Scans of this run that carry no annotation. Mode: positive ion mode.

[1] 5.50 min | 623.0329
strong (>30%): 477.9881 540.0056 558.0129 623.0311
medium (5-30%): 287.9505 289.9463 331.9517 351.9597 393.9697 395.9650 413.9767 415.9744 455.9847 457.9898 475.9935 478.9984 541.0038
weak (<5%): 142.9416 168.0062 245.9405 247.9344 269.9377 290.9330 291.9388 310.9896 311.9411 329.9664 333.9453 349.9694 352.9498 353.9606 373.9580 391.9750 476.9820 559.0212

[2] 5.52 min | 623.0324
strong (>30%): 477.9880 540.0074 558.0184 623.0344
medium (5-30%): 125.9948 204.9771 289.9440 329.9550 331.9499 351.9590 352.9435 393.9706 395.9617 413.9767 415.9616 455.9868 457.9846 475.9901 539.8950 541.0065
weak (<5%): 141.0216 267.9447 269.9437 287.9498 290.9308 292.9185 296.2902 311.9478 333.9491 353.9569 354.9315 373.9662 391.9661 411.9856 478.9935 494.0042

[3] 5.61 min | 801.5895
strong (>30%): 355.2613 357.2769 373.2718
medium (5-30%): 353.2481 356.2667 358.2802 374.2739 375.2865 415.2802
weak (<5%): 213.1654 245.1555 335.2375 337.2523 339.2696 354.2514 371.2557 389.2680 410.3311 449.2559 467.2676

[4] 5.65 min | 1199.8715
strong (>30%): 415.2802
medium (5-30%): 416.2838 433.2907 807.5745 808.5778
weak (<5%): 417.2872 434.2958 809.5807

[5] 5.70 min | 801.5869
strong (>30%): 355.2617 357.2744 373.2712
medium (5-30%): 337.2469 353.2478 356.2637 358.2795 374.2764
weak (<5%): 161.1352 213.1634 215.1827 245.1525 319.2393 335.2310 339.2651 353.3499 354.2485 371.2529 375.2808 389.2636

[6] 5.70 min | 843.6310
strong (>30%): 397.3076 415.3178
medium (5-30%): 357.2771 395.2920 396.2955 398.3118 413.3032 414.3007 416.3210
weak (<5%): 213.1637 255.2101 287.2012 339.2677 358.2805 379.2958 399.3134 417.3225

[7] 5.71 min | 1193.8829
strong (>30%): 355.2613 357.2763 373.2718 415.2788
medium (5-30%): 353.2479 356.2630 358.2816 374.2756 375.2880 389.2669 391.2815 433.2887 801.5936 802.5922 807.5764
weak (<5%): 339.2684 376.2883 390.2706 392.2884 413.2607 416.2824 783.5815 784.5849 785.5928 786.5945 803.5883

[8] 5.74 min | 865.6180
strong (>30%): 473.3216 474.3247
medium (5-30%): 312.2527 399.2842 475.3293
weak (<5%): 397.3082 398.3126 416.3200 417.2925 471.3042 491.3326

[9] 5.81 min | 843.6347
strong (>30%): 397.3082 415.3180
medium (5-30%): 357.2758 398.3115 414.3040 416.3220
weak (<5%): 227.1817 255.2136 287.2033 358.2863 379.2958 394.3016 395.2943 399.3181 417.3265

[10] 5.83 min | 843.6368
strong (>30%): 397.3086 415.3179
medium (5-30%): 357.2767 398.3111 414.2998 416.3252 431.2740
weak (<5%): 213.1630 215.1795 287.1999 355.2635 358.2862 379.2959 394.3133 395.2812 399.3165 415.2417 417.3226 432.2791

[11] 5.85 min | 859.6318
strong (>30%): 355.2606 397.3098 398.3116 415.3203
medium (5-30%): 356.2660 373.2729 374.2782 397.2243 411.3216 412.2849 412.3179 413.2877 414.3000 416.3243 468.3654 473.3245
weak (<5%): 213.1649 227.1826 245.1551 287.1987 294.2822 337.2535 355.1895 357.2678 379.2912 394.3076 399.3087 409.2732 415.2257 417.3253 429.3321 430.2907 431.3064 432.3094 471.3048 472.3109

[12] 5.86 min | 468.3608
strong (>30%): 184.0763 397.3083
medium (5-30%): 104.1104 105.0762 107.0879 119.0896 125.0007 133.1041 145.1064 147.1219 159.1178 161.1355 173.1338 187.1447 199.1502 201.1541 209.1331 213.1640 227.1440 227.1794 241.1596 241.1986 255.2086 287.2039 289.2164 294.2752 295.2785 303.2255 319.2409 337.2508 338.2537 398.3147 399.3117 412.2881 413.2903 415.3200

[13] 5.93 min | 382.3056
strong (>30%): 240.2678 382.3029
medium (5-30%): 95.0910 114.0716 115.0322 225.1165 240.1862 240.2106 241.2359 241.2782 254.1990 309.2568 335.1903 336.2620 336.2961 353.1976 380.2794
weak (<5%): 97.1133 121.1059 135.0069 147.1080 152.1078 153.0597 173.1265 226.2529 253.1993 257.9725 317.1760 366.3342

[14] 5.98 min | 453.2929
strong (>30%): 282.2766 366.2619 453.2924
medium (5-30%): 109.1071 133.1056 135.1201 147.1190 159.1188 161.1406 175.1532 177.1299 196.2005 197.1302 199.1480 211.1414 213.1685 215.1789 216.1843 229.1580 229.1947 244.1722 283.2495 283.2823 321.2254 321.2591 322.2628 339.2648 340.2696 366.2176 367.2717 368.2752 391.2692 414.2661 414.3044 415.2897 435.2682

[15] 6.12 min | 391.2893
strong (>30%): 391.2914
medium (5-30%): 133.0996 137.0700 145.1062 179.0770 185.1328 199.1341 209.1323 211.1473 225.1616 249.1616 271.1624 335.2370 353.2409 355.2586 389.3540
weak (<5%): 105.0737 119.0873 121.1074 159.1128 161.1345 173.1300 189.1255 200.1509 213.1690 215.1759 225.1313 227.1453 235.1520 245.1576 253.1595 259.1696 297.1853 337.2421 353.2178 371.2625

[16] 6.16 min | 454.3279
strong (>30%): 280.2968 281.3013
medium (5-30%): 95.0874 98.9887 109.1047 119.0894 145.1041 149.1324 155.0216 173.0222 173.1289 175.1027 177.1584 184.0791 185.1390 189.1658 197.1314 201.1601 207.1378 213.1389 215.1837 245.1541 246.1534 280.2410 282.3004 283.2938 298.3100 299.3176 313.3115 355.2581 378.2801 397.2996 398.3127 411.2821 415.2846 452.3084

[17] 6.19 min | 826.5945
strong (>30%): 471.2831 530.3566
medium (5-30%): 104.1104 472.2863 531.3605
weak (<5%): 105.1146 473.2874 530.1946 532.3597

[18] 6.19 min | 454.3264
strong (>30%): 280.2993 281.3028
medium (5-30%): 98.9881 104.1094 109.1027 119.0828 131.0892 135.1243 136.1241 147.1170 155.0118 161.1310 173.0203 175.1202 177.1707 184.0691 189.1712 198.0824 199.1456 202.1730 203.1490 203.1917 212.1574 245.1534 282.2911 298.3084 322.2520 340.2667 355.2606 378.2771 379.2951 415.2785 416.2796 434.2915 437.3079 452.2935

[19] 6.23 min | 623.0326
strong (>30%): 477.9894 540.0057 558.0172 623.0320
medium (5-30%): 269.9349 287.9533 289.9439 290.9306 331.9549 351.9616 352.9406 353.9539 393.9723 413.9774 415.9704 455.9849 457.9899 475.9956 541.0087
weak (<5%): 125.9936 245.9376 274.9358 285.9503 291.9385 292.9204 309.9410 329.9520 333.9578 349.9531 391.9751 395.9629 411.9834 416.9730 478.9884 559.0242

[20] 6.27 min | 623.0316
strong (>30%): 477.9901 540.0033 623.0312
medium (5-30%): 290.9265 321.2348 331.9519 351.9528 353.9566 373.9575 393.9708 413.9785 415.9756 455.9874 457.9819 475.9921 478.9804 541.0082 558.0129
weak (<5%): 204.9735 206.9701 269.9390 287.9377 289.9377 291.9439 309.9515 311.9366 329.9550 349.9696 395.9633 416.9478 559.0269

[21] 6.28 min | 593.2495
strong (>30%): 514.2244 549.2620 593.2534
medium (5-30%): 184.0737 317.1886 488.2588 489.2451 515.2239 516.2055 521.2283 531.2518 532.1965 532.2356 533.2469 550.2632 575.2229 575.2487 576.2037 576.2355 577.2415
weak (<5%): 147.1276 179.1277 188.1517 294.2450 295.1397 444.1956 474.2216 486.2086 487.2044 503.2300 504.2203 506.2527 507.2609 514.1348 516.1443 533.1714

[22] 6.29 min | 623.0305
strong (>30%): 455.9893 477.9900 540.0064 623.0311
medium (5-30%): 289.9447 290.9307 291.9369 331.9540 333.9454 351.9593 352.9417 353.9501 393.9701 395.9627 413.9726 415.9705 416.9570 457.9783 475.9943 478.9875 541.0119 558.0156 559.0087
weak (<5%): 204.9766 267.9520 287.9545 309.9517 371.9637 373.9622 602.0300

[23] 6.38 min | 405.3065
strong (>30%): 405.3078
medium (5-30%): 137.0695 179.0811
weak (<5%): 107.0928 119.0701 123.1148 124.0251 136.0234 136.0582 137.1309 139.1161 145.1019 147.1235 148.1178 149.0499 157.1136 167.1044 173.1325 184.0729 187.1456 189.1545 199.1473 201.1644 222.1186 237.1690 244.1420 251.1721 265.2669 285.2559 291.2093 295.1588 308.2212 309.2896 351.2099

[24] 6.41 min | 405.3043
strong (>30%): 405.3063
medium (5-30%): 107.0811 119.0873 125.0279 129.0613 137.0674 179.0799 184.0800 213.1552 223.0559 225.0391 273.1982 307.2360 353.2492 371.2538
weak (<5%): 98.9783 147.1182 193.1074 227.0430 257.1709 280.2062 306.2949 309.1883 363.2414 398.2386

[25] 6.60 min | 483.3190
strong (>30%): 184.0746 310.3103 311.3071
medium (5-30%): 104.1115 125.0038 309.2958 311.2657 312.3113
weak (<5%): 98.9914 149.1117 158.1096 161.0818 179.0742 192.1393 198.1094 224.0327 228.9751 308.2977 310.1944 311.1323 311.2002 316.0381 393.2249 441.3272 463.2781

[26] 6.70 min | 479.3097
strong (>30%): 310.3085 479.3128
medium (5-30%): 104.0928 104.1143 184.0728
weak (<5%): 102.0806 121.1052 123.1146 125.0017 153.0588 162.1317 173.0262 177.9869 184.0238 186.1443 219.1270 259.1732 311.3162 477.3133

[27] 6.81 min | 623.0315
strong (>30%): 477.9873 540.0037 558.0148 623.0312
medium (5-30%): 125.9950 165.0885 269.9377 287.9538 289.9426 290.9346 291.9357 331.9528 349.9639 351.9565 373.9660 393.9701 395.9688 413.9760 415.9683 455.9839 457.9860 475.9915 541.0093
weak (<5%): 185.9548 204.9693 206.9765 245.9364 267.9529 309.9503 329.9575 333.9264 352.9442 353.9593 354.9484 539.8613 559.0203

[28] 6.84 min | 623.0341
strong (>30%): 477.9872 540.0048 558.0168 623.0324
medium (5-30%): 125.9921 165.0935 204.9744 269.9409 289.9450 291.9256 329.9553 331.9536 351.9607 353.9590 393.9737 413.9749 415.9720 455.9870 457.9750 475.9955 478.9656 541.0092 559.0248
weak (<5%): 167.9999 265.9360 287.9540 333.9449 349.9616 352.9483 416.9572 496.0115

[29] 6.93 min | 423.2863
strong (>30%): 98.9881
medium (5-30%): 95.0911 97.1046 109.1061 111.1271 119.0790 120.0935 155.0107 173.0260 177.1714 184.0751 189.1550 189.1701 191.1729 201.1637 203.1825 211.1485 255.2195 264.2676 266.2846 267.2739 312.2943 327.2783 353.2466 355.2693
weak (<5%): 105.0721 116.9836 121.1022 137.1228 145.1028 149.1402 161.1352 173.1097 205.1958 336.1760

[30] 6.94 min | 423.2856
strong (>30%): 98.9867
medium (5-30%): 97.1058 111.1192 131.0872 135.1217 149.1009 155.0129 165.0980 173.0181 177.1702 184.0771 189.1651 266.2780 287.2286 312.2914 355.2633
weak (<5%): 109.1037 116.9927 119.0920 139.1478 140.0002 203.1904 214.1688 223.1282 229.1969 257.1813 271.1999 282.3186 307.3125

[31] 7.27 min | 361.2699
strong (>30%): 361.2693
medium (5-30%): 179.0093 184.0737 193.0597 264.2689 301.1511 319.2464 337.2054 338.1959

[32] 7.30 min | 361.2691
strong (>30%): 361.2656
medium (5-30%): 179.0607 184.0574 257.1588 319.2282 337.1989 341.2062
weak (<5%): 283.1656

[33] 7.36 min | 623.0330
strong (>30%): 393.9711 477.9870 540.0042 558.0178 623.0314
medium (5-30%): 287.9510 289.9477 290.9324 311.9521 331.9509 351.9564 352.9426 413.9727 415.9763 455.9867 457.9855 475.9939 478.9942 541.0030
weak (<5%): 204.9729 245.9414 269.9437 291.9415 292.9249 333.9478 353.9534 354.9344 371.9693 373.9673 391.9748 395.9626 414.9683 416.9638 456.9925 476.9937 493.9976

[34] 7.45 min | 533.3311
strong (>30%): 104.1097 447.2794 473.3021 474.3046
medium (5-30%): 120.9661 146.9862 164.0113 184.0494 189.9883 331.2084 367.2865 367.3223 428.2684 429.2601 447.1892 448.2879 449.2851 471.2800 472.2951 473.2313 475.2838 490.3119 516.3026 517.2991 531.3713 533.3375
weak (<5%): 176.9963 178.0785 218.1896 224.1331 368.2674 429.1854 445.2835 445.3775 463.1796 516.2273

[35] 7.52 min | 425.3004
strong (>30%): 98.9887
medium (5-30%): 97.0970 109.1034 131.0846 135.1286 140.0235 155.0128 156.0194 173.0203 184.0655 203.1490 209.1623 215.1821 298.3463 313.2033 331.2212

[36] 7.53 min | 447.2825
strong (>30%): 367.3147 447.2856
medium (5-30%): 120.9662 161.1343 171.1380 176.9956 184.0735 199.1482 221.0027 259.1447 264.1467 315.1318 321.2696 368.3223 414.2844 429.2656 445.2644 445.3636

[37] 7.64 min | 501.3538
strong (>30%): 501.3541
medium (5-30%): 182.0938 184.0733 445.2650 485.3710
weak (<5%): 123.1202 135.1321 176.9560 264.2566 365.3197 384.3051 401.2013 453.2775 483.3210 498.3362

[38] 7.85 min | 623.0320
strong (>30%): 477.9951 540.0081 558.0182 623.0335
medium (5-30%): 115.0908 269.9402 287.9499 289.9417 290.9290 311.9465 329.9619 331.9499 351.9612 373.9680 383.3263 393.9710 413.9780 415.9695 455.9910 457.9832 475.9910 541.0137
weak (<5%): 204.9781 274.9271 292.9288 309.9426 332.9334 333.9549 349.9666 353.9603 366.3044 394.9657 395.9732 411.9915 478.9563 478.9957

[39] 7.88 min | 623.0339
strong (>30%): 477.9867 540.0079 558.0161 623.0355
medium (5-30%): 269.9398 287.9509 289.9359 290.9327 309.9530 331.9525 349.9674 351.9574 352.9426 393.9723 395.9686 413.9801 415.9780 455.9915 457.9895 475.9916 479.0006 541.0066
weak (<5%): 125.9918 204.9723 248.9838 266.9288 274.9334 291.9276 311.9416 329.9626 336.9591 353.9531 411.9779 414.9640 540.9197 559.0183

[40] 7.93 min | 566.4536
strong (>30%): 104.1114 184.0746 566.4498
medium (5-30%): 125.0013 184.0397 185.0627 264.2638 503.2399 521.2588 564.2507 564.4111
weak (<5%): 152.0781 161.1405 226.9504 265.2524 294.2891 450.2344 451.1710 483.2187 550.1955

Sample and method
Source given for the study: animalia
Instrument: maXis
Preparation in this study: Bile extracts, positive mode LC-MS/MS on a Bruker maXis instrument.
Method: positive mode LC-MS/MS, maXis
Material: bile
Title: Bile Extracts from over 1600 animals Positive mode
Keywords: Bile Acids, Animals, Bile Salts
